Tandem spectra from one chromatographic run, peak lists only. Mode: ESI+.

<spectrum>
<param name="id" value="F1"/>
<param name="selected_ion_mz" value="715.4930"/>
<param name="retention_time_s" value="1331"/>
<x>715.4922 420.2146</x>
<y>100.0 11.3</y>
</spectrum>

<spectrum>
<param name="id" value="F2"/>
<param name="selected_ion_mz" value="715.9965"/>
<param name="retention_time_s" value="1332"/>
<x>715.9949 420.2131</x>
<y>100.0 9.3</y>
</spectrum>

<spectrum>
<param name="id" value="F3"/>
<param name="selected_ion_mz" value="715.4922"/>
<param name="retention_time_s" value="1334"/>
<x>715.4924 420.2137 226.9501</x>
<y>100.0 7.7 3.3</y>
</spectrum>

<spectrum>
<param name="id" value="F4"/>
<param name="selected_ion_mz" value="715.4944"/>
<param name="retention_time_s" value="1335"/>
<x>715.4932 420.2133 265.9611 311.2933 226.9481</x>
<y>100.0 6.5 3.0 2.7 2.1</y>
</spectrum>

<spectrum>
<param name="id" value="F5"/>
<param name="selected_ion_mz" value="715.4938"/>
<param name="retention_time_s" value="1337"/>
<x>715.4941 420.2149 311.2937 226.9506</x>
<y>100.0 3.5 2.3 2.0</y>
</spectrum>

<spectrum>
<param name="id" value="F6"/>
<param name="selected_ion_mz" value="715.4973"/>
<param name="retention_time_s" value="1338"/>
<x>715.4939 420.2131 311.2937 309.2781</x>
<y>100.0 2.8 2.0 1.7</y>
</spectrum>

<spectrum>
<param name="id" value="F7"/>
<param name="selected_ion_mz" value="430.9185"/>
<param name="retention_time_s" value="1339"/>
<x>226.9511 158.9639 90.9765 429.3169</x>
<y>100.0 76.5 59.1 20.4</y>
</spectrum>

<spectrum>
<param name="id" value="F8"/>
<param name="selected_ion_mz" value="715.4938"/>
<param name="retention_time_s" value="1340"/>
<x>715.4932 420.2140 311.2941 309.2779 265.9630</x>
<y>100.0 2.4 2.2 1.9 1.9</y>
</spectrum>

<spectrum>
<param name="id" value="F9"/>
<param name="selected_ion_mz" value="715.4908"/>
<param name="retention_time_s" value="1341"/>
<x>715.4934 420.2121 309.2782 311.2937</x>
<y>100.0 2.7 2.0 1.9</y>
</spectrum>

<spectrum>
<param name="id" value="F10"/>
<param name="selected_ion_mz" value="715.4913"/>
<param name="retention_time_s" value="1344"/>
<x>715.4952 420.2146</x>
<y>100.0 3.1</y>
</spectrum>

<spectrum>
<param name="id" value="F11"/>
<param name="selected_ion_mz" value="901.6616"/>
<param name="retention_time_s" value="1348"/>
<x>901.6632 226.9506</x>
<y>100.0 5.4</y>
</spectrum>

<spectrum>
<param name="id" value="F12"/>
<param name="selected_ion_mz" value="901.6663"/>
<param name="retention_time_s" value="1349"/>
<x>901.6649 226.9501</x>
<y>100.0 3.3</y>
</spectrum>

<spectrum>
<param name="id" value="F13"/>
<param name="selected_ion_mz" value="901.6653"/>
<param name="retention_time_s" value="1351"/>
<x>901.6655 226.9508 90.9769</x>
<y>100.0 4.0 3.6</y>
</spectrum>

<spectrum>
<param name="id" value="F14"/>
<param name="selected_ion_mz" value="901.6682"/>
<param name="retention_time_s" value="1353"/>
<x>901.6647</x>
<y>100.0</y>
</spectrum>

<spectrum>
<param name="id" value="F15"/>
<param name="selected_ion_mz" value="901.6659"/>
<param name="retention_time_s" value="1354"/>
<x>901.6645 226.9506 90.9763</x>
<y>100.0 3.5 2.6</y>
</spectrum>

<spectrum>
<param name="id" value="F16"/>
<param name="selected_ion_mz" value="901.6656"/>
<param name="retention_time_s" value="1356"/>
<x>901.6644 899.0797 226.9524</x>
<y>100.0 3.3 2.3</y>
</spectrum>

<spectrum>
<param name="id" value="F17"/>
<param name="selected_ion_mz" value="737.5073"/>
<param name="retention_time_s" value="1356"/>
<x>737.5081 226.9513 90.9760</x>
<y>100.0 10.6 9.0</y>
</spectrum>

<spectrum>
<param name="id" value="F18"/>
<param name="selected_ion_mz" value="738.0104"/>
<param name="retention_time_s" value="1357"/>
<x>738.0093 90.9769 226.9516 362.9271 129.9879 265.9627</x>
<y>100.0 9.3 8.9 6.5 5.4 4.1</y>
</spectrum>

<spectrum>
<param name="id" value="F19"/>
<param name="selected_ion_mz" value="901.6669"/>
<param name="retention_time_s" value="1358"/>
<x>901.6658 90.9763 226.9510 749.5466 899.5873</x>
<y>100.0 3.2 2.5 2.4 2.1</y>
</spectrum>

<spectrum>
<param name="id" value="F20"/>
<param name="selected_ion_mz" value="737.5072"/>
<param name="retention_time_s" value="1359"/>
<x>737.5065 226.9508 90.9770 158.9628</x>
<y>100.0 7.2 3.1 2.6</y>
</spectrum>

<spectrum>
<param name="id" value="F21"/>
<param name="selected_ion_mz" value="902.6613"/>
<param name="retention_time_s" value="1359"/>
<x>902.6689 226.9503 362.9268 90.9766 430.9128 749.5482</x>
<y>100.0 10.0 8.5 5.9 5.7 5.3</y>
</spectrum>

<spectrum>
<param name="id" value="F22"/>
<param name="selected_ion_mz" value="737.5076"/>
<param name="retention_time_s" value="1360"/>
<x>737.5083 226.9507 90.9760 311.2927</x>
<y>100.0 5.6 2.4 2.2</y>
</spectrum>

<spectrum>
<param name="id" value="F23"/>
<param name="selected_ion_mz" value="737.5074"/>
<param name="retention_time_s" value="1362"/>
<x>737.5079 226.9512 90.9762 362.9256 309.2800</x>
<y>100.0 5.3 3.6 3.3 2.6</y>
</spectrum>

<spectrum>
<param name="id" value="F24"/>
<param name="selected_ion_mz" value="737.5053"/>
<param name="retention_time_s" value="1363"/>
<x>737.5068 226.9513 90.9761 265.9610 362.9266</x>
<y>100.0 5.1 3.3 2.9 2.3</y>
</spectrum>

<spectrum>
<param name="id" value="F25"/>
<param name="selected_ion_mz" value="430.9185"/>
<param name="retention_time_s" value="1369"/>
<x>226.9510 158.9638 90.9765 429.3177 227.9547</x>
<y>100.0 81.0 68.5 17.2 3.9</y>
</spectrum>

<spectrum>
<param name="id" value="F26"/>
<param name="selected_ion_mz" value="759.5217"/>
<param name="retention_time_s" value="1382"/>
<x>759.5217 226.9498 90.9764</x>
<y>100.0 4.0 3.9</y>
</spectrum>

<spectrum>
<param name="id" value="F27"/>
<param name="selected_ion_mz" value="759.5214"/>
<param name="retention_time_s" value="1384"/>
<x>759.5216</x>
<y>100.0</y>
</spectrum>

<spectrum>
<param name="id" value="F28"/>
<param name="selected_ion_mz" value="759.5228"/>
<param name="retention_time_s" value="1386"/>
<x>759.5212 226.9504</x>
<y>100.0 4.7</y>
</spectrum>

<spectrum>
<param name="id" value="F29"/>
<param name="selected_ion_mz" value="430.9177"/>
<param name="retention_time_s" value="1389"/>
<x>226.9511 158.9639 90.9765 429.3182 227.9547</x>
<y>100.0 86.8 66.1 24.8 4.3</y>
</spectrum>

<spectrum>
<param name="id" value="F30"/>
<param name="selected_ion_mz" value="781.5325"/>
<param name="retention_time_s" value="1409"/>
<x>781.5355 265.9626 129.9876 304.9742 226.9515 90.9761</x>
<y>100.0 7.9 6.4 6.2 5.8 5.4</y>
</spectrum>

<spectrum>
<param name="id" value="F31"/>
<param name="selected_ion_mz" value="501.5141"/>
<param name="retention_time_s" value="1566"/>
<x>501.5139 135.0916 136.0991 149.1069 305.2945 137.1071 333.3261 226.9525 319.3095 150.1136 90.9769</x>
<y>100.0 12.0 10.8 9.9 9.3 7.3 6.7 6.3 5.2 4.4 3.9</y>
</spectrum>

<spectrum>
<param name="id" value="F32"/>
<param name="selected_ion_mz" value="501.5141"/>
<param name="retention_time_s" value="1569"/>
<x>501.5143 136.0995 135.0919 137.1071 333.3263 149.1072 305.2950 226.9510 319.3114 90.9769 317.2950 345.3256 306.2973 150.1144 331.3084 334.3284 158.9641</x>
<y>100.0 11.6 10.6 10.4 10.3 9.6 9.2 8.1 7.7 4.8 4.8 4.3 3.7 3.6 3.2 3.2 3.0</y>
</spectrum>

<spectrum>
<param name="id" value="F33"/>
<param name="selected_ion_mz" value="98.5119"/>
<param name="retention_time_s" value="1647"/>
<x>87.0036 72.9367 77.9983 88.0038 97.0091 81.9371 96.0090 82.9960 78.9987 89.0018 55.9342 68.9934 57.9346 83.9965 86.0062 59.9301 74.9368 79.9963 90.9474</x>
<y>100.0 39.5 39.0 27.3 24.1 21.1 17.4 16.3 12.9 8.1 7.9 7.0 6.0 5.9 5.3 5.2 4.7 4.1 3.4</y>
</spectrum>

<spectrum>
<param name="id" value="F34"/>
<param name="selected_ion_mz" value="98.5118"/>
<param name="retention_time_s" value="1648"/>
<x>87.0037 72.9367 77.9983 81.9369 96.0092 88.0040 82.9963 97.0094 55.9342 57.9344 78.9983 86.0059 74.9369 95.9531 90.9474 68.9934 89.0018 59.9299</x>
<y>100.0 44.0 35.8 16.1 15.7 15.4 12.5 8.8 7.8 6.9 6.1 4.4 3.6 3.3 3.0 2.9 2.9 2.8</y>
</spectrum>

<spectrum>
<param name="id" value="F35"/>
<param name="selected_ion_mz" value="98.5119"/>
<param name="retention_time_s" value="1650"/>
<x>87.0037 77.9984 72.9366 96.0091 82.9963 81.9371 88.0039 97.0096 68.9932 78.9985 55.9343 86.0064 89.0016 90.9481 57.9342</x>
<y>100.0 40.8 29.4 17.9 14.8 14.1 12.6 9.9 5.4 4.0 3.9 3.3 3.2 2.6 2.3</y>
</spectrum>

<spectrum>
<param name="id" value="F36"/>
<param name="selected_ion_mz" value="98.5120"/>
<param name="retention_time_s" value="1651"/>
<x>87.0038 77.9985 72.9370 96.0093 82.9964 81.9373 88.0041 97.0094 86.0060 78.9987 55.9344 68.9933 90.9475 96.9997 83.9961</x>
<y>100.0 42.6 30.0 22.8 18.7 16.4 10.1 6.7 5.0 4.7 4.3 3.9 2.5 2.5 2.1</y>
</spectrum>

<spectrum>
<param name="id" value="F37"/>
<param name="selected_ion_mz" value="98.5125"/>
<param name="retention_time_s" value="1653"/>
<x>87.0039 77.9985 72.9369 96.0094 82.9964 81.9372 88.0040 97.0098 55.9340 68.9935 86.0059 96.9996 78.9990</x>
<y>100.0 41.8 27.0 19.9 17.0 13.1 9.1 6.9 4.2 4.2 3.7 2.9 2.5</y>
</spectrum>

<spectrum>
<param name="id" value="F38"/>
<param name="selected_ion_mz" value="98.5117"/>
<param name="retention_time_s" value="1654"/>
<x>87.0037 77.9984 72.9367 82.9962 81.9371 96.0092 88.0044 68.9933 55.9341 97.0091 86.0066 78.9986 97.0002 90.9474</x>
<y>100.0 50.4 28.0 18.9 16.7 14.9 8.6 6.6 5.6 4.5 3.7 3.6 2.8 2.0</y>
</spectrum>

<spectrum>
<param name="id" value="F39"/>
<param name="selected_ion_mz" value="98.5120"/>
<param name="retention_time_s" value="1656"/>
<x>87.0037 72.9367 77.9985 81.9368 82.9962 96.0091 88.0040 55.9340 86.0060 97.0100 78.9990 68.9932 90.9480 89.0018 96.9996</x>
<y>100.0 37.3 34.1 20.6 16.7 16.7 6.7 5.7 4.7 4.5 3.4 3.2 3.1 3.0 2.4</y>
</spectrum>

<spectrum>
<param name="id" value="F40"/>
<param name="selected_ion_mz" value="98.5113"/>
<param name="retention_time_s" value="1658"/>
<x>87.0037 77.9984 72.9368 96.0093 82.9960 81.9371 88.0042 68.9934 55.9341 86.0058 97.0095 78.9986 77.0009</x>
<y>100.0 41.9 35.5 19.8 17.6 13.0 6.1 5.2 4.6 4.4 4.0 3.7 2.8</y>
</spectrum>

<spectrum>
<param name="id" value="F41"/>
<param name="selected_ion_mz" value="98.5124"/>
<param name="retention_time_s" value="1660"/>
<x>87.0038 77.9985 72.9368 96.0093 82.9962 81.9371 88.0043 68.9936 55.9345 86.0064 97.0098 96.9992 77.0009</x>
<y>100.0 42.4 28.6 19.2 18.2 16.4 5.5 5.1 4.7 3.4 3.4 3.2 2.4</y>
</spectrum>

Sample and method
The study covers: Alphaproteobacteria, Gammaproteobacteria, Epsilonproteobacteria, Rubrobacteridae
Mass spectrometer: maXis
Study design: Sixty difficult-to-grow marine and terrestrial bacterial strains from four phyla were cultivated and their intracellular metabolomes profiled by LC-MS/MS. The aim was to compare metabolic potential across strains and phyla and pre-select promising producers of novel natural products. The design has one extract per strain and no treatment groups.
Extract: acetone extract of biomass
Material: bacterial cells
Method: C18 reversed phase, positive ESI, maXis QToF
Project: A metabolomics toolbox to assess and compare the metabolic potential of unexplored recalcitrant bacteria
Tags: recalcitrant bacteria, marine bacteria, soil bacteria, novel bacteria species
